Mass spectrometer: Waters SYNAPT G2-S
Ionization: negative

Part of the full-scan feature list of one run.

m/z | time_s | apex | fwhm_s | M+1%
200.0909 | 166 | 2.1e4 | 9 | -
406.7492 | 166 | 1.9e4 | 16 | -
656.6079 | 166 | 1.7e4 | 14 | -
288.8004 | 166 | 1.6e4 | 14 | -
188.0917 | 168 | 2.9e5 | 19 | 11
211.0268 | 168 | 2.7e5 | 11 | -
210.0254 | 168 | 2.4e5 | 9 | -
308.0747 | 168 | 1.0e5 | 11 | -
468.0695 | 168 | 9.7e4 | 9 | -
466.0618 | 168 | 9.4e4 | 11 | -
259.9892 | 168 | 5.5e4 | 19 | -
438.1935 | 168 | 1.9e4 | 15 | -
217.9075 | 168 | 1.7e4 | 21 | -
201.0212 | 171 | 3.5e5 | 7 | -
376.0689 | 171 | 2.9e5 | 13 | -
341.0833 | 171 | 1.1e5 | 17 | -
615.1875 | 171 | 7.1e4 | 13 | -
176.9160 | 171 | 3.2e4 | 15 | -
160.0393 | 173 | 5.2e5 | 11 | 11
400.1328 | 173 | 4.5e5 | 11 | -
369.9883 | 173 | 3.9e5 | 15 | -
432.9706 | 173 | 3.3e5 | 10 | -
498.0993 | 173 | 3.3e5 | 15 | -
194.0449 | 173 | 2.6e5 | 13 | -
204.0274 | 173 | 2.3e5 | 8 | -
651.8938 | 173 | 2.2e5 | 13 | -
815.0434 | 173 | 1.9e5 | 6 | -
619.9531 | 173 | 9.7e4 | 13 | 33
336.0693 | 173 | 8.8e4 | 13 | -
771.8386 | 173 | 6.8e4 | 10 | -
195.0428 | 173 | 6.6e4 | 15 | -
787.8138 | 173 | 6.2e4 | 13 | -
359.9859 | 173 | 5.8e4 | 11 | -
270.0090 | 173 | 3.4e4 | 13 | -
402.0416 | 175 | 5.0e5 | 8 | -
515.9779 | 175 | 4.0e5 | 13 | -
467.9563 | 175 | 3.8e5 | 15 | -
318.0278 | 175 | 3.5e5 | 10 | -
339.0629 | 175 | 2.5e5 | 12 | -
491.1282 | 175 | 2.5e5 | 8 | -
460.0064 | 175 | 1.6e5 | 19 | 22
553.9298 | 175 | 8.5e4 | 13 | -
469.9585 | 175 | 8.5e4 | 12 | -
391.9707 | 175 | 4.1e4 | 17 | -
208.9738 | 175 | 3.3e4 | 12 | -
202.0166 | 177 | 4.0e5 | 8 | -
354.0247 | 177 | 4.0e5 | 10 | -
393.0459 | 177 | 3.4e5 | 8 | -
459.1893 | 177 | 3.0e5 | 10 | -
451.9844 | 177 | 1.8e5 | 12 | -
589.0931 | 177 | 1.6e5 | 10 | -
272.0201 | 177 | 1.3e5 | 10 | -
439.0005 | 177 | 1.1e5 | 14 | -
353.0514 | 177 | 7.9e4 | 15 | -
316.1845 | 177 | 5.4e4 | 8 | -
265.0847 | 179 | 4.5e5 | 8 | -
238.0736 | 179 | 3.1e5 | 6 | -
218.2258 | 179 | 2.9e5 | 6 | -
453.0675 | 179 | 2.3e5 | 12 | -
524.9967 | 179 | 2.0e5 | 8 | -
496.0667 | 179 | 1.6e5 | 10 | -
387.0900 | 179 | 1.2e5 | 14 | -
438.0000 | 179 | 1.2e5 | 8 | -
198.0758 | 179 | 8.5e4 | 10 | -
212.0020 | 179 | 7.9e4 | 19 | -
226.0697 | 179 | 6.1e4 | 12 | -
140.9998 | 179 | 4.8e4 | 10 | -
274.9854 | 179 | 4.4e4 | 27 | -
429.1468 | 179 | 4.4e4 | 17 | -
279.1048 | 179 | 4.3e4 | 14 | -
213.0046 | 179 | 2.7e4 | 10 | -
509.0335 | 181 | 2.8e5 | 12 | -
271.1284 | 181 | 2.2e5 | 14 | 15
176.9676 | 181 | 2.0e5 | 8 | -
152.0340 | 181 | 1.9e5 | 8 | -
235.9693 | 181 | 1.9e5 | 10 | -
423.0349 | 181 | 1.4e5 | 12 | -
254.9822 | 181 | 4.8e4 | 10 | -
369.0704 | 181 | 4.3e4 | 27 | -
300.0363 | 181 | 2.9e4 | 17 | -
425.0649 | 183 | 4.4e5 | 15 | -
206.0477 | 183 | 3.9e5 | 8 | -
303.0698 | 183 | 3.9e5 | 10 | -
181.0494 | 183 | 3.8e5 | 10 | 12
313.0898 | 183 | 3.6e5 | 13 | -
290.0317 | 183 | 2.1e5 | 19 | -
215.0373 | 183 | 2.1e5 | 13 | -
277.0012 | 183 | 1.5e5 | 17 | -
166.0257 | 183 | 1.5e5 | 8 | -
218.9930 | 183 | 1.3e5 | 17 | -
156.0655 | 183 | 6.1e4 | 8 | -
203.0662 | 183 | 6.0e4 | 8 | -
286.8017 | 183 | 2.8e4 | 17 | -
352.0992 | 185 | 2.8e5 | 13 | -
325.0048 | 185 | 7.1e4 | 84 | -
288.0174 | 187 | 2.8e5 | 8 | -
270.0417 | 187 | 2.7e5 | 11 | -
488.0423 | 187 | 1.0e5 | 15 | -
192.0682 | 187 | 6.4e4 | 17 | -
423.9551 | 187 | 5.6e4 | 9 | -
